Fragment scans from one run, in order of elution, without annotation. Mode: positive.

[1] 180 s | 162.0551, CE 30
tall: 162.0553 | short: 56.8918 62.0803

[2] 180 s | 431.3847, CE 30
tall: 81.0699 95.0857 105.0517 169.1149 316.1712

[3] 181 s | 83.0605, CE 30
tall: 83.0605 | short: 56.0498

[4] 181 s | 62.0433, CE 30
tall: 62.0371 62.0432

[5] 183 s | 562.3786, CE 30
tall: 196.9042 482.4200 | medium: 94.0819 108.9076 304.1815 472.7784

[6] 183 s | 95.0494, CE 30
tall: 95.0492 | medium: 67.0544

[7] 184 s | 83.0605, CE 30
tall: 83.0605 | short: 56.0499

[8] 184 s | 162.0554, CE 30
tall: 162.0553 | short: 71.9471 95.0497

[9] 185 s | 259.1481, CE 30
tall: 85.1375 140.1938 158.6628 184.7864 217.6147

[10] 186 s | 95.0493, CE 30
tall: 95.0495 | medium: 67.0545

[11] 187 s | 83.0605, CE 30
tall: 83.0605 | short: 56.0499

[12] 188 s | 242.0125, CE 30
tall: 162.0554 | medium: 242.0127

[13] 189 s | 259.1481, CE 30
tall: 53.1322 63.5779 65.0348 73.7535 95.1967 123.1049 159.2461 213.3387

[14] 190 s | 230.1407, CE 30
tall: 230.1406 | medium: 124.0871 | short: 73.0086

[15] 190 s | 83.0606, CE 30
tall: 83.0605 | short: 56.0499

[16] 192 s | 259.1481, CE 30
tall: 60.2110 63.2137 74.4772 158.6312 159.5079 162.4108 189.4362

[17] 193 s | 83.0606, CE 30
tall: 83.0605 | short: 56.0499

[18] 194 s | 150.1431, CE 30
tall: 91.0694 | medium: 60.0811 150.1431

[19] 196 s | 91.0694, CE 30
tall: 91.0694 | short: 56.2691 71.7674 84.2369 89.0290

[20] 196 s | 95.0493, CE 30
tall: 95.0495 | medium: 67.0546

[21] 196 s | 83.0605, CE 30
tall: 83.0605 | short: 56.0499

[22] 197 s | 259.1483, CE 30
tall: 80.5759 119.0704 176.4814 225.9439 245.6500

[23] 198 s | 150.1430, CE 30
tall: 91.0694 | medium: 60.0811 150.1431

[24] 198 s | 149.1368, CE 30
tall: 90.0630 91.0695 | medium: 121.0292 149.1361

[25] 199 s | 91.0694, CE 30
tall: 91.0694 | short: 67.9479

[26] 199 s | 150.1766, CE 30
tall: 91.0693 | medium: 60.0811

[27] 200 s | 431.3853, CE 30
tall: 85.0286 | medium: 60.0811 372.3207 | short: 81.0701 83.0859 95.0857 107.0856 109.1016 144.1024 163.1480 173.1326 180.0243 245.1682 270.2862 413.2971

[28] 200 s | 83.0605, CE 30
tall: 83.0605 | short: 56.0499

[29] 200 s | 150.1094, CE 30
tall: 91.0693 | medium: 60.0811

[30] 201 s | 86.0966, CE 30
tall: 86.0965 | medium: 59.5874

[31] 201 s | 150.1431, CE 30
tall: 91.0694 | medium: 60.0811 150.1431

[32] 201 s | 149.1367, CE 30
tall: 90.0631 91.0692 | medium: 105.0340 121.0286 149.1366

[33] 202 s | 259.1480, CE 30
tall: 59.4300 59.7268 65.5554 67.1929 67.6085 101.0599 137.6962 160.1948

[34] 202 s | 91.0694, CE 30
tall: 91.0694 | short: 86.0197

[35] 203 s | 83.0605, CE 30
tall: 83.0605 | short: 56.0499

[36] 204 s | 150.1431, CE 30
tall: 91.0693 | medium: 60.0812 150.1430

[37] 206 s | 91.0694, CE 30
tall: 91.0693 | short: 50.0155 55.2156 56.4934 83.4757 85.6619

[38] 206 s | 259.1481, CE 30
tall: 71.6349 102.6582 108.3760 138.7871 143.5188 202.6621 205.6821 233.2890

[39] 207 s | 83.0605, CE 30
tall: 83.0606 | short: 56.0499

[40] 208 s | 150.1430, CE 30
tall: 91.0694 | medium: 60.0811 150.1431

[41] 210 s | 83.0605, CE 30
tall: 83.0605 | short: 56.0499

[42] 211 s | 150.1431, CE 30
tall: 91.0694 | medium: 60.0811 150.1429

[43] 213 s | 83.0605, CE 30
tall: 83.0605 | short: 56.0499

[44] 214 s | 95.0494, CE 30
tall: 67.0546 95.0496

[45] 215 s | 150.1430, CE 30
tall: 91.0694 | medium: 60.0812 150.1430 | short: 60.0782

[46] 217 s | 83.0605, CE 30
tall: 83.0606 | short: 56.0499

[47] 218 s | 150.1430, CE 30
tall: 91.0694 | medium: 60.0810 150.1428

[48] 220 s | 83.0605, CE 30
tall: 83.0605 | short: 56.0498

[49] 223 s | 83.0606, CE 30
tall: 83.0605 | short: 56.0499

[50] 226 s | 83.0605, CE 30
tall: 83.0606 | short: 56.0499

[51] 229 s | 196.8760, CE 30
tall: 197.1735 | short: 197.1303

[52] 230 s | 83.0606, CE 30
tall: 83.0606 | short: 56.0499

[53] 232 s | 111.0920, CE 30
tall: 111.0919 | medium: 70.0652

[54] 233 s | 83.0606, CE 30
tall: 83.0606 | short: 56.0499

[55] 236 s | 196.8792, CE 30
tall: 84.0445

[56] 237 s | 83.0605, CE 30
tall: 83.0605 | short: 56.0499

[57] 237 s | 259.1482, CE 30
tall: 213.1657 214.8618 221.1914

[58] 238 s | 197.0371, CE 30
tall: 84.0446

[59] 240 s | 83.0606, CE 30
tall: 83.0605 | short: 56.0499

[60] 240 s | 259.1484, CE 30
tall: 61.9946 114.3577 175.9050

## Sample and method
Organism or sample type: Homo sapiens
Instrument: Thermo Q Exactive Plus Orbitrap
Study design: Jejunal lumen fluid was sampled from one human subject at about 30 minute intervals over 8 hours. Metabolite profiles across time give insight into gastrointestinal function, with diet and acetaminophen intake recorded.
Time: time point 17
Method: HILIC, positive mode
Material: jejunum lumen supernatant
Sample: factor: Time point 17
Project: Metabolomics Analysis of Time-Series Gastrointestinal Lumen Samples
